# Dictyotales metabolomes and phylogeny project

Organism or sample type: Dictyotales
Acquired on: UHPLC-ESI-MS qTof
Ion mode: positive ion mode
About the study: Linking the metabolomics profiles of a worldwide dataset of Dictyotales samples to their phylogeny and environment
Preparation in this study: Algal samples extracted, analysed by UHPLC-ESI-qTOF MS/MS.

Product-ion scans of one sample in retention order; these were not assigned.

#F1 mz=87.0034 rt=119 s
Mass | abundance
55.9349 | 83
56.9642 | 78
72.9370 | 43
87.0016 | 100

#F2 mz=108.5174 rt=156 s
Mass | abundance
55.9346 | 28
63.9426 | 11
68.9932 | 8
72.9427 | 29
81.9370 | 19
81.9430 | 11
86.0057 | 19
87.0035 | 100
88.9515 | 14
89.9379 | 7
90.9469 | 40
96.0087 | 83
97.0114 | 27
99.9474 | 26
100.9451 | 7
105.0143 | 10
106.0133 | 19
106.9964 | 13

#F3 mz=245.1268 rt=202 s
Mass | abundance
80.0482 | 19
99.0433 | 22
104.0561 | 26
108.8974 | 21
120.0808 | 100
121.0845 | 23
126.0793 | 22
153.0597 | 22
154.0718 | 74
155.0784 | 35
164.0696 | 26
164.9857 | 26
172.1102 | 28
172.1187 | 38
180.9617 | 22
185.0376 | 20
194.0318 | 26
204.0303 | 22

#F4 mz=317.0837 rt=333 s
Mass | abundance
97.0243 | 6
139.0352 | 12
141.0165 | 10
169.0072 | 15
185.1420 | 8
211.0213 | 100
212.0292 | 6
220.0455 | 4
225.0369 | 5
229.0283 | 6
257.0598 | 4
285.0603 | 50
286.0624 | 7
293.9672 | 5
298.1370 | 5
317.0839 | 34

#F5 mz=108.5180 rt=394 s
Mass | abundance
56.9627 | 19
57.9326 | 19
70.9426 | 11
72.9359 | 17
81.9381 | 6
87.0040 | 100
88.0028 | 8
88.0239 | 8
90.9012 | 17
90.9472 | 69
91.0537 | 8
96.0101 | 36
97.0089 | 7
99.9489 | 24
106.0151 | 12
106.9612 | 13

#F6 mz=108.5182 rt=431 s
Mass | abundance
56.9635 | 10
67.9354 | 7
68.9525 | 12
72.9419 | 14
77.0079 | 7
77.0381 | 9
86.0071 | 11
87.0039 | 100
90.9489 | 72
91.0588 | 16
92.9492 | 13
96.0097 | 38
97.0107 | 17
97.9356 | 11
98.0312 | 8
99.9467 | 10
106.0132 | 9
106.9621 | 9

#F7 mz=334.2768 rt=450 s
Mass | abundance
81.0698 | 23
93.0696 | 19
105.0716 | 19
107.0844 | 17
117.0736 | 12
119.0862 | 11
121.0671 | 11
131.0857 | 14
135.1174 | 14
145.0519 | 10
145.0703 | 12
145.0994 | 20
169.1021 | 11
183.1130 | 12
223.1574 | 11
308.9128 | 13
332.2542 | 14
334.2758 | 100

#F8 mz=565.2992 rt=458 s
Mass | abundance
85.0287 | 6
135.1232 | 2
145.0500 | 5
203.0541 | 4
204.1245 | 37
205.0677 | 3
205.1275 | 4
257.1628 | 2
385.2268 | 3
385.2501 | 3
505.2826 | 2
565.2993 | 100

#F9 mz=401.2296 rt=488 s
Mass | abundance
97.0659 | 8
105.0707 | 8
119.0976 | 7
125.1383 | 7
161.0926 | 8
173.0952 | 8
182.0425 | 7
209.1428 | 11
261.1422 | 7
266.2126 | 10
267.2078 | 9
283.2200 | 11
325.2034 | 10
341.2085 | 16
362.1684 | 10
382.1890 | 8
399.2265 | 13
401.2354 | 100

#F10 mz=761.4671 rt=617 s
Mass | abundance
243.1361 | 2
302.1488 | 3
325.2122 | 5
325.2290 | 2
383.2157 | 2
383.2252 | 2
384.2244 | 4
384.2384 | 4
385.2374 | 2
399.2203 | 3
401.2261 | 2
401.2418 | 3
467.2834 | 2
701.4406 | 11
701.4633 | 9
702.4445 | 5
702.4645 | 3
761.4684 | 100

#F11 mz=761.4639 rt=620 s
Mass | abundance
302.1547 | 5
325.2145 | 9
325.2260 | 5
383.2190 | 4
383.2340 | 3
384.2338 | 8
385.2372 | 10
386.2402 | 3
386.2494 | 3
399.2134 | 65
400.2241 | 10
401.2264 | 4
701.4333 | 12
701.4591 | 12
702.4421 | 6
702.4590 | 6
759.4607 | 3
761.4683 | 100

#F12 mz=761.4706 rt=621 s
Mass | abundance
302.1461 | 5
325.2103 | 13
325.2214 | 10
343.2310 | 4
384.2278 | 6
384.2402 | 8
385.2343 | 12
385.2555 | 8
386.2529 | 4
399.2153 | 75
400.1889 | 5
400.2173 | 15
701.4377 | 16
701.4651 | 13
702.4402 | 8
702.4755 | 5
759.4788 | 4
761.4625 | 100
